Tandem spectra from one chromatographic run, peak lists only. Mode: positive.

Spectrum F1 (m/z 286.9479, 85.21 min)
large [25-100%]:
104.992 177.068
small [0-25%]:
207.966 160.977 139.116 186.842

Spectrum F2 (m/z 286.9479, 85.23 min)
large [25-100%]:
104.913 269.258
small [0-25%]:
268.238 204.931 227.082 228.794 245.000 241.181 176.984 226.122

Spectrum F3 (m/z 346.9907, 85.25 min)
large [25-100%]:
329.260 289.106 187.037
small [0-25%]:
287.120 259.081 218.744 262.973 265.037 163.178 277.172

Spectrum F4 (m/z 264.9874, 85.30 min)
large [25-100%]:
222.977 264.988 223.978
small [0-25%]:
224.979 247.242 221.993 109.101 97.101 95.085 149.133

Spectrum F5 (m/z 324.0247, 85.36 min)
large [25-100%]:
264.010 306.187 265.030 266.056
small [0-25%]:
307.201 305.271 267.181 180.046 153.957 181.120

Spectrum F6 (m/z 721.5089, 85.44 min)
large [25-100%]:
661.680 703.575 660.960 663.566 705.606
small [0-25%]:
637.216 677.532 357.291 295.223 639.415

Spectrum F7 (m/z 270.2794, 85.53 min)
large [25-100%]:
252.239 253.207
small [0-25%]:
210.090 234.273 212.164 226.188 187.934 99.090 228.170 235.182

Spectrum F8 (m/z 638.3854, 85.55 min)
large [25-100%]:
620.629 630.205 621.556 629.399 619.729 582.207 578.401 311.338 283.211 581.449

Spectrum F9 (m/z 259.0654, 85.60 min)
large [25-100%]:
241.128 217.119 242.239 199.220
small [0-25%]:
153.092 201.201 157.011 215.942 159.054 215.131

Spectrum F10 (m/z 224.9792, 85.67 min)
large [25-100%]:
207.118
small [0-25%]:
183.095 182.061 183.906 179.020 168.122 165.053 111.048 136.973 140.878

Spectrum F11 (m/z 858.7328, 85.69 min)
large [25-100%]:
184.025
small [0-25%]:
840.853 841.565 800.044 771.066 798.864 602.135 574.745 773.422 784.801

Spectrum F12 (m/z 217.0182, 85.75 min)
large [25-100%]:
173.031 199.069 157.029 155.090
small [0-25%]:
157.947 111.048 129.073 171.979 106.997 134.972

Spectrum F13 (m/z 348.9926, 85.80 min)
large [25-100%]:
331.346
small [0-25%]:
332.243 289.136 267.046 195.173 237.206 291.138 305.160 307.098 265.126

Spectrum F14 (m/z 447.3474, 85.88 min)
large [25-100%]:
289.092 141.038 307.161
small [0-25%]:
85.050 99.002 149.041 431.065 429.445 287.004 287.928

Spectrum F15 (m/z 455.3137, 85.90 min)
large [25-100%]:
395.333 437.452 373.061 325.182 438.307
small [0-25%]:
367.258 397.307 381.307 315.231 371.217

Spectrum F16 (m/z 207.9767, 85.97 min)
large [25-100%]:
207.976
small [0-25%]:
166.087 151.124 181.934 166.944 191.067 159.025

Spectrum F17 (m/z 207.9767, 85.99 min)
large [25-100%]:
167.006 166.053 190.172 191.053 115.996 146.093 180.206 114.008 151.099
small [0-25%]:
126.038

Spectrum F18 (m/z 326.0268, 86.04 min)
large [25-100%]:
266.990 266.006 224.979
small [0-25%]:
223.978

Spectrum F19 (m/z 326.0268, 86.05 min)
large [25-100%]:
266.013 308.301 267.007
small [0-25%]:
309.248 307.278 284.234 268.126 251.086 248.295 282.263

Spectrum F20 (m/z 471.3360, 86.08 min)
large [25-100%]:
471.335 456.170
small [0-25%]:
212.082 330.175 331.179 172.115 457.177 211.073 224.083 329.170

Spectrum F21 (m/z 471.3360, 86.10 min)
large [25-100%]:
456.312 453.427 411.328 454.343 387.271
small [0-25%]:
435.352 397.249 386.161 410.343 457.252

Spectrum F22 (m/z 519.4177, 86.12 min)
large [25-100%]:
501.513 459.431 461.303 502.443
small [0-25%]:
510.786 433.168 437.123 417.234 476.939 434.261

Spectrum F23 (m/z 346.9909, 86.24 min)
large [25-100%]:
329.293 287.074 289.031 265.144 259.197
small [0-25%]:
330.248 189.091 151.195 305.191 187.177

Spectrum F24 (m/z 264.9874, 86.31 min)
large [25-100%]:
222.977 264.988 223.979
small [0-25%]:
224.979 247.243 221.993 97.101 95.086 135.117 109.101

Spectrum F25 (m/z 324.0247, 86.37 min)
large [25-100%]:
264.075 264.945 306.204
small [0-25%]:
180.129 307.206 265.872 305.265 296.201 281.137 250.176

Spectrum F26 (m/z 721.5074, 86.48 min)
large [25-100%]:
703.580 661.559 663.375 639.378 704.799 633.342 551.489
small [0-25%]:
396.681 373.004 531.241

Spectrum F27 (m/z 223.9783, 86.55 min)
large [25-100%]:
206.194 163.968 207.208 110.024 182.992 188.176
small [0-25%]:
124.094 137.990 207.990 182.155

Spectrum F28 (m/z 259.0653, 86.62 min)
large [25-100%]:
241.200 216.964 242.218 199.191 177.099 213.116 157.039
small [0-25%]:
198.206 201.120 231.235

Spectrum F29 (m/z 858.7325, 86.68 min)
large [25-100%]:
183.977 840.883
small [0-25%]:
799.065 841.642 800.878 823.658 840.078 815.785 601.500 669.796

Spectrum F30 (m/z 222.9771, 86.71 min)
large [25-100%]:
205.150 182.023
small [0-25%]:
181.190 195.117 162.980 177.146 165.085 207.031 123.060 151.167

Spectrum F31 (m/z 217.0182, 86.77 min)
large [25-100%]:
173.031 199.188 155.037 157.131
small [0-25%]:
175.049 158.018 111.138 182.093 133.052 59.084

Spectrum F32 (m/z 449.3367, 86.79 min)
large [25-100%]:
431.355 389.266 290.282 291.242 141.036
small [0-25%]:
432.365 142.153 367.269 179.152 391.261

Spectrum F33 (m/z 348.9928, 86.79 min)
large [25-100%]:
288.981 131.928

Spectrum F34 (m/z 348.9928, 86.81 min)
large [25-100%]:
331.235 289.184
small [0-25%]:
307.074 247.102 279.203 303.284 266.949 332.212 293.235 261.144

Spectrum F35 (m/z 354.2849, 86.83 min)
large [25-100%]:
102.975 175.070 337.287 336.232
small [0-25%]:
294.100 318.227 295.190 296.196 279.178 308.176

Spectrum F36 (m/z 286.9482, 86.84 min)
large [25-100%]:
104.992
small [0-25%]:
177.068 160.977 204.957

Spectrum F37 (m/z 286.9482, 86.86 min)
large [25-100%]:
104.993 269.200 227.100
small [0-25%]:
177.132 229.016 205.070 270.967 268.227 243.109 228.189

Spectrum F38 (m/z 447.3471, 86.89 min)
large [25-100%]:
289.051 141.040 307.170
small [0-25%]:
85.050 99.001 148.993 429.379 83.101 431.176

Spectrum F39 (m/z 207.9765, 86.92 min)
large [25-100%]:
207.977
small [0-25%]:
166.086 190.158 190.123 98.096 95.009

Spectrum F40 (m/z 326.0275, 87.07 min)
large [25-100%]:
266.012 266.981 308.248
small [0-25%]:
309.255 307.370 241.020 291.281 268.148 238.131 193.146

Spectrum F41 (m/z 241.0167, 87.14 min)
large [25-100%]:
181.920 180.976 223.123
small [0-25%]:
205.171 199.133 195.149 224.163 182.999 222.252 180.119

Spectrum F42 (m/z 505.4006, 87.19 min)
large [25-100%]:
505.407 487.482 488.401
small [0-25%]:
496.804 445.407 447.286 444.668 423.101 497.540 419.977

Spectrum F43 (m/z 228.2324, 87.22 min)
large [25-100%]:
210.151 211.126 168.039 128.030 170.184
small [0-25%]:
186.032 193.139 183.195 169.137 182.088

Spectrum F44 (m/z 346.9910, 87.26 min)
large [25-100%]:
329.352 287.150 289.210 265.000 319.350
small [0-25%]:
187.067 193.173 290.209 311.366 259.226

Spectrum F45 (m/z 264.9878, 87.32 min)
large [25-100%]:
222.977 264.988 223.979
small [0-25%]:
224.979 247.243 221.993 135.117 97.101 95.085 109.101

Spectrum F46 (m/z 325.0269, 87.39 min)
large [25-100%]:
265.021 307.196 265.928 267.027
small [0-25%]:
193.162 279.223 263.231 289.292 181.049 283.327

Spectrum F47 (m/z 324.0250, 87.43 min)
large [25-100%]:
265.022 264.001 306.300 307.194 305.295
small [0-25%]:
266.061 282.121 279.172 296.291 288.264

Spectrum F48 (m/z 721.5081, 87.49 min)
large [25-100%]:
703.713 661.551 704.483 639.985
small [0-25%]:
662.891 663.498 637.173 184.013 685.887 467.247

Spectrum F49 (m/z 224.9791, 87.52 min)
large [25-100%]:
207.182 179.164
small [0-25%]:
208.197 165.095 151.110 184.032 183.149 123.133 137.056 182.207

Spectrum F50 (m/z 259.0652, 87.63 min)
large [25-100%]:
217.007 241.259 157.050 231.244
small [0-25%]:
199.161 212.858 174.011 159.023 201.057 175.115

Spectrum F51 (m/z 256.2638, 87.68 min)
large [25-100%]:
238.286 239.221
small [0-25%]:
196.141 221.240 214.140 137.071 182.113 110.073 197.048 153.077

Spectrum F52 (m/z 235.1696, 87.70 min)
large [25-100%]:
192.990 217.104
small [0-25%]:
179.111 175.111 176.970 191.020 218.119 207.034 189.169 165.156

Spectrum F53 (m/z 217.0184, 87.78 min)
large [25-100%]:
173.038 199.033 155.097 157.064
small [0-25%]:
156.180 158.102 174.928 59.032 132.997 147.066

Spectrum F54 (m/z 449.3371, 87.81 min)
large [25-100%]:
431.400 291.231 389.339 141.064 391.205
small [0-25%]:
290.121 309.273 432.402 289.075 142.150

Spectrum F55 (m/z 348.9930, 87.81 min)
large [25-100%]:
288.983 104.992 184.986 187.999 342.706 218.854 291.708 164.945 237.125 107.112

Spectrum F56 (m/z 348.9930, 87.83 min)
large [25-100%]:
331.337 289.164 291.188 332.314
small [0-25%]:
267.070 340.832 191.011 313.275 273.117 303.245

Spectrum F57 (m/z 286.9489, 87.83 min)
large [25-100%]:
104.992 177.068
small [0-25%]:
132.137 90.897

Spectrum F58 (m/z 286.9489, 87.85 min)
large [25-100%]:
104.893 269.218
small [0-25%]:
270.270 177.157 204.973 229.015 227.123 228.058 259.144 268.219

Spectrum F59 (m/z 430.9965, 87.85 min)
large [25-100%]:
98.984 311.295 208.954
small [0-25%]:
104.992 210.951 312.299 343.017 181.084 109.100 334.992

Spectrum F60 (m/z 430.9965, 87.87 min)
large [25-100%]:
320.896 318.975 413.339 348.964
small [0-25%]:
371.139 373.153 412.402 211.067 208.984 422.181

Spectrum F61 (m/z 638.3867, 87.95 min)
large [25-100%]:
620.573 629.574 621.576 578.479 582.332 283.246
small [0-25%]:
602.432 553.822 580.489 311.368

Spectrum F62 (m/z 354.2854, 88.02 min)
large [25-100%]:
103.002 175.041 337.325 336.232
small [0-25%]:
319.352 268.832 296.118 294.110 295.161 266.290

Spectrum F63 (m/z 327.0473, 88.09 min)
large [25-100%]:
266.984 267.007 224.979 223.995 98.984 249.974 267.993
small [0-25%]:
174.993 266.005 183.023

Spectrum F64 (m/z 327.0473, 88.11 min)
large [25-100%]:
267.003 250.989 309.078
small [0-25%]:
269.233 177.177 245.109 174.968 291.095 285.267 310.283

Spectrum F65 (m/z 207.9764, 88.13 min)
large [25-100%]:
207.976
small [0-25%]:
166.087 190.159 142.896 190.087 191.070 126.897 118.935

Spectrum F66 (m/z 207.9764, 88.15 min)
large [25-100%]:
191.126 166.154 180.200 116.042 190.155
small [0-25%]:
165.199 148.164 138.110 167.066 127.079

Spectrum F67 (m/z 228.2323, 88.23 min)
large [25-100%]:
210.142 128.018 211.238 192.243 170.195 168.082
small [0-25%]:
169.103 182.215 193.207 175.197

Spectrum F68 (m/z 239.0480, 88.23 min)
large [25-100%]:
179.027 197.041 138.001 180.995 196.040 162.001
small [0-25%]:
116.968 182.154 117.972 180.011

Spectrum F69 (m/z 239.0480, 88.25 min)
large [25-100%]:
178.952 196.970 221.063
small [0-25%]:
196.036 182.051 180.979 133.067 222.188 193.147 195.030

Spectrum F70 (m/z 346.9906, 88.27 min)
large [25-100%]:
329.121 287.059 305.221 289.079 277.261 264.937
small [0-25%]:
262.005 291.153 345.203 221.232

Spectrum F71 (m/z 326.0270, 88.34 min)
large [25-100%]:
266.990 266.006 224.979
small [0-25%]:
223.978 222.994

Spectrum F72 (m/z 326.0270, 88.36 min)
large [25-100%]:
266.072 266.996 308.199
small [0-25%]:
309.285 307.359 251.018 268.208 244.052 284.203 291.224

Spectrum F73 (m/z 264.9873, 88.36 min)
large [25-100%]:
222.977 264.988 223.978
small [0-25%]:
224.979 247.242 221.993 95.085 135.117 109.101 97.101

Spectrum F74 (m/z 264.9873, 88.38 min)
large [25-100%]:
247.185
small [0-25%]:
149.092 137.106 123.082 97.026 81.090 205.042 191.126 111.134 151.101

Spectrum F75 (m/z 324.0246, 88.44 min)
large [25-100%]:
263.947 264.977 306.291 305.277 307.273
small [0-25%]:
266.134 180.021 267.222 239.045 288.251

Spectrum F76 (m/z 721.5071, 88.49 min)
large [25-100%]:
703.671 661.454 184.014 702.881 704.631 686.677
small [0-25%]:
637.316 594.153 585.427 660.743

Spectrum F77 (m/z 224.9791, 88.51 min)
large [25-100%]:
207.112 165.033
small [0-25%]:
179.089 182.199 208.157 180.999 183.140 197.109 151.057 167.091

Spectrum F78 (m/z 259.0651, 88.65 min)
large [25-100%]:
241.193 217.047 199.087 156.952 242.177 185.152 213.075 203.086
small [0-25%]:
231.143 217.948

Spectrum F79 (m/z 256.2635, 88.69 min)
large [25-100%]:
238.222 239.137
small [0-25%]:
214.124 196.028 138.045 180.026 197.103 200.144 211.058 83.022

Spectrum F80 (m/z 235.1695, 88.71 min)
large [25-100%]:
193.026 217.071
small [0-25%]:
178.950 174.996 189.160 218.046 207.141 176.953 176.018 151.062

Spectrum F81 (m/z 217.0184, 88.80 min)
large [25-100%]:
198.974 173.022 156.963 154.994
small [0-25%]:
175.049 128.948 83.095 159.099 115.036 200.060

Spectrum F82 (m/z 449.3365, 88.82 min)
large [25-100%]:
431.372 389.293 290.140 141.096 291.169 391.341 142.042
small [0-25%]:
432.499 413.338 309.292

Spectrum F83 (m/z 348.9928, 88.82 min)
large [25-100%]:
288.980 159.036 325.881 123.115 104.058

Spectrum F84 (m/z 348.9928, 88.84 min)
large [25-100%]:
331.300 266.976 289.120 340.328
small [0-25%]:
291.072 307.341 280.218 332.182 89.115 287.995

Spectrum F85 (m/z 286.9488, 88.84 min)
large [25-100%]:
104.992 177.068
small [0-25%]:
98.984 205.044 125.000 171.073 207.962 97.004 164.858 146.003

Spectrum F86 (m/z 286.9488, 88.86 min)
large [25-100%]:
104.971 269.198
small [0-25%]:
177.094 228.943 204.965 226.962 270.125 213.112 244.199 168.101

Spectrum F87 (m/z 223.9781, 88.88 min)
large [25-100%]:
206.173 164.040 182.958 167.130 207.136 182.142 166.056 153.921
small [0-25%]:
147.969 139.071

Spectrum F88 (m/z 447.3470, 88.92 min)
large [25-100%]:
289.108 141.065 307.175
small [0-25%]:
85.018 99.035 149.038 429.433 431.232

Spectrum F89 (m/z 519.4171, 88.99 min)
large [25-100%]:
519.414 501.452
small [0-25%]:
459.376 502.491 437.185 461.377 431.350 477.362 503.420 491.540

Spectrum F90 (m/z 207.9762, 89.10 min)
large [25-100%]:
207.976
small [0-25%]:
166.087 151.123 148.111

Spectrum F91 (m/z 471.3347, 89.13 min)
large [25-100%]:
471.336 456.170
small [0-25%]:
330.176 212.082 246.103 331.179 211.074 454.168 457.176 172.116

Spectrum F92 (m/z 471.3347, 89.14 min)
large [25-100%]:
456.339 453.399 411.299 454.465 413.422 212.026 457.289 270.274
small [0-25%]:
271.292 330.284

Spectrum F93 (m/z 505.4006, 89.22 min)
large [25-100%]:
487.461 488.507 445.370
small [0-25%]:
497.451 423.183 469.426 420.140 421.384 417.260 123.000

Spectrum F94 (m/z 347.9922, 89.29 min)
large [25-100%]:
330.263 290.114 288.184 331.206 161.841 305.010 205.227 320.372 257.178 187.003

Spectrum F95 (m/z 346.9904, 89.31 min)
large [25-100%]:
329.278 203.135 259.126 289.048 330.230 305.005
small [0-25%]:
286.986 304.217 264.939 214.989

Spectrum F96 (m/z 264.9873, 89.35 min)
large [25-100%]:
222.977 264.988 223.979
small [0-25%]:
224.979 247.243 221.993 97.101 95.085 149.133 109.101

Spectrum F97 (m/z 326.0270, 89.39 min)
large [25-100%]:
266.076 267.118 308.214
small [0-25%]:
309.269 244.966 252.277 307.268 268.078 283.126 284.129

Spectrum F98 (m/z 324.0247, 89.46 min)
large [25-100%]:
306.200 265.012 263.976 305.366 307.265
small [0-25%]:
265.906 267.212 239.111 282.990 180.059

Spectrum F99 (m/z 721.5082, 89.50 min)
large [25-100%]:
703.655 661.338 704.677 663.462 637.405 685.529
small [0-25%]:
633.477 669.390 571.416 679.508

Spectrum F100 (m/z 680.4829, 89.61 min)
large [25-100%]:
662.692 624.527 622.641 620.502 663.598 623.621
small [0-25%]:
595.480 650.559 564.566 644.743

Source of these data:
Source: Homo sapiens
Mass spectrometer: LTQ Orbitrap Velos
Method: lipidomics, positive mode
Time: 24 hours
Treatment: MERS-CoV delta16 mutant infection
Material: Calu-3 2B4 cells
Data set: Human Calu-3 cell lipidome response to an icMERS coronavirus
